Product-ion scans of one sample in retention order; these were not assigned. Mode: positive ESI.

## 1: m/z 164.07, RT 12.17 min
vs > 70 % at m/z 100.0242.
s 30–70 % at m/z 118.0348.
m 10–30 % at m/z 123.0405.
w ≤ 10 % at m/z 82.0138, 141.0512.

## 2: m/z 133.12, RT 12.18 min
vs > 70 % at m/z 91.0581.
s 30–70 % at m/z 90.0545.
m 10–30 % at m/z 91.0518.
w ≤ 10 % at m/z 88.0589, 115.0694.

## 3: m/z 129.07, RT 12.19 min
vs > 70 % at m/z 83.0600.
s 30–70 % at m/z 90.0548.
m 10–30 % at m/z 56.0499.

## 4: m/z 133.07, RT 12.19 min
vs > 70 % at m/z 91.0581.
s 30–70 % at m/z 90.0546.
w ≤ 10 % at m/z 88.0588.

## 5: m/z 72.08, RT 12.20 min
vs > 70 % at m/z 72.0810.
m 10–30 % at m/z 55.0547, 57.0574.
w ≤ 10 % at m/z 56.0497, 70.0649.

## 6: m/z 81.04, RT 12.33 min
vs > 70 % at m/z 54.0343.
m 10–30 % at m/z 53.9977.
w ≤ 10 % at m/z 66.9613.

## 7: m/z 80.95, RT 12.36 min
vs > 70 % at m/z 54.0343.
m 10–30 % at m/z 53.9977, 80.9479.
w ≤ 10 % at m/z 53.9108, 58.9870.

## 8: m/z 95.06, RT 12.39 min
vs > 70 % at m/z 53.9978, 95.0601.
s 30–70 % at m/z 54.0343.
m 10–30 % at m/z 68.0496.

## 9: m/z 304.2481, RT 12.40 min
vs > 70 % at m/z 111.1163.
s 30–70 % at m/z 69.0700.
m 10–30 % at m/z 55.0547, 199.1681.
w ≤ 10 % at m/z 53.0027, 83.0857.

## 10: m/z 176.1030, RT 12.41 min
vs > 70 % at m/z 176.1029.
s 30–70 % at m/z 71.0493, 130.0978.
m 10–30 % at m/z 70.0649.
w ≤ 10 % at m/z 60.0557, 88.0760, 134.0815.

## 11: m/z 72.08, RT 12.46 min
vs > 70 % at m/z 72.0810.
s 30–70 % at m/z 55.0547.
m 10–30 % at m/z 57.0578.
w ≤ 10 % at m/z 53.0389, 56.0497.

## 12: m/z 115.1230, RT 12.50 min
vs > 70 % at m/z 72.0805.
s 30–70 % at m/z 55.0544.
m 10–30 % at m/z 74.0965.
w ≤ 10 % at m/z 57.0575, 70.0649, 98.0963, 115.1234.

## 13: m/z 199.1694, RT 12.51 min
vs > 70 % at m/z 69.0699.
s 30–70 % at m/z 111.1164.
m 10–30 % at m/z 55.0547.
w ≤ 10 % at m/z 53.0026, 57.0704, 83.0858, 158.1530.

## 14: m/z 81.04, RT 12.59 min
vs > 70 % at m/z 54.0343.
m 10–30 % at m/z 53.9977.
w ≤ 10 % at m/z 72.8846.

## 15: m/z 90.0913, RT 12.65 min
vs > 70 % at m/z 72.0810.
s 30–70 % at m/z 90.0912.
m 10–30 % at m/z 70.0650.
w ≤ 10 % at m/z 73.0839.

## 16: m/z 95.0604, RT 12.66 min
vs > 70 % at m/z 53.9977, 95.0600.
s 30–70 % at m/z 54.0342.
m 10–30 % at m/z 68.0496.

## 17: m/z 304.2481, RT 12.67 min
vs > 70 % at m/z 69.0699, 111.1173.
m 10–30 % at m/z 55.0546, 199.1683.
w ≤ 10 % at m/z 53.0026, 83.0858.

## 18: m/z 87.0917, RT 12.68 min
vs > 70 % at m/z 70.0649.
m 10–30 % at m/z 53.0390, 87.0918.
w ≤ 10 % at m/z 58.0654.

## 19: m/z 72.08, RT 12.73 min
vs > 70 % at m/z 72.0810.
m 10–30 % at m/z 55.0547, 57.0578.
w ≤ 10 % at m/z 53.0389, 56.0497.

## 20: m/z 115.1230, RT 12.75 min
vs > 70 % at m/z 72.0810.
s 30–70 % at m/z 55.0547.
m 10–30 % at m/z 74.0964.
w ≤ 10 % at m/z 53.0388, 57.0574, 98.0967, 115.1225.

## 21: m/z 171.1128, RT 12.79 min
vs > 70 % at m/z 125.1075, 171.1131.
m 10–30 % at m/z 72.0444, 89.0707, 108.0804.
w ≤ 10 % at m/z 55.0546, 57.0577, 72.0809, 83.0857, 84.0809, 98.0619, 100.1124, 111.0919, 113.1068, 128.9541, 154.0866, 157.1279.

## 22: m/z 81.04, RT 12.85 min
vs > 70 % at m/z 54.0343.
s 30–70 % at m/z 53.9977.

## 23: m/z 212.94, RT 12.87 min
vs > 70 % at m/z 128.9541.
w ≤ 10 % at m/z 58.0655, 59.0493, 59.0687, 62.9819, 72.0804, 73.0845, 88.0761, 90.0912, 91.0947, 123.0107, 168.0679, 181.1288.

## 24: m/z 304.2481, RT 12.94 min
vs > 70 % at m/z 69.0700, 111.1165.
m 10–30 % at m/z 199.1685.
w ≤ 10 % at m/z 53.0025, 55.0548, 83.0858.

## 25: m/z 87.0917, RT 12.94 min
vs > 70 % at m/z 70.0649.
m 10–30 % at m/z 53.0390, 87.0918.
w ≤ 10 % at m/z 58.0655.

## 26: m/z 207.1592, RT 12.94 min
vs > 70 % at m/z 89.0597.
m 10–30 % at m/z 57.0700, 133.0858.
w ≤ 10 % at m/z 55.0543, 73.0649, 83.0851, 101.0964, 107.0709, 124.0867, 151.0959, 165.1130.

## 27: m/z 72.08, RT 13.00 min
vs > 70 % at m/z 72.0810.
m 10–30 % at m/z 55.0547, 57.0578.
w ≤ 10 % at m/z 53.0389, 56.0497.

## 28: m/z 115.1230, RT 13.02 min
vs > 70 % at m/z 72.0810.
s 30–70 % at m/z 55.0547.
m 10–30 % at m/z 74.0965.
w ≤ 10 % at m/z 57.0577, 98.0969, 115.1230.

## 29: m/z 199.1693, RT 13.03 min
vs > 70 % at m/z 69.0700.
s 30–70 % at m/z 111.1174.
m 10–30 % at m/z 55.0547.
w ≤ 10 % at m/z 53.0026, 71.0491.

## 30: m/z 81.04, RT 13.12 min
vs > 70 % at m/z 54.0343.
s 30–70 % at m/z 53.9977.
w ≤ 10 % at m/z 73.9062.

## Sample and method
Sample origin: Homo sapiens
Instrument: Q Exactive
Preparation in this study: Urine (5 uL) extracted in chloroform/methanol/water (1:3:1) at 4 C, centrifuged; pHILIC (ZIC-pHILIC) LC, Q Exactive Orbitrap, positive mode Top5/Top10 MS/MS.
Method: pHILIC, Q Exactive, positive mode MS/MS
Smoking: Smoker
Material: urine
Extract: chloroform/methanol/water (1:3:1)
Clinical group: resistant hypertension patients
Data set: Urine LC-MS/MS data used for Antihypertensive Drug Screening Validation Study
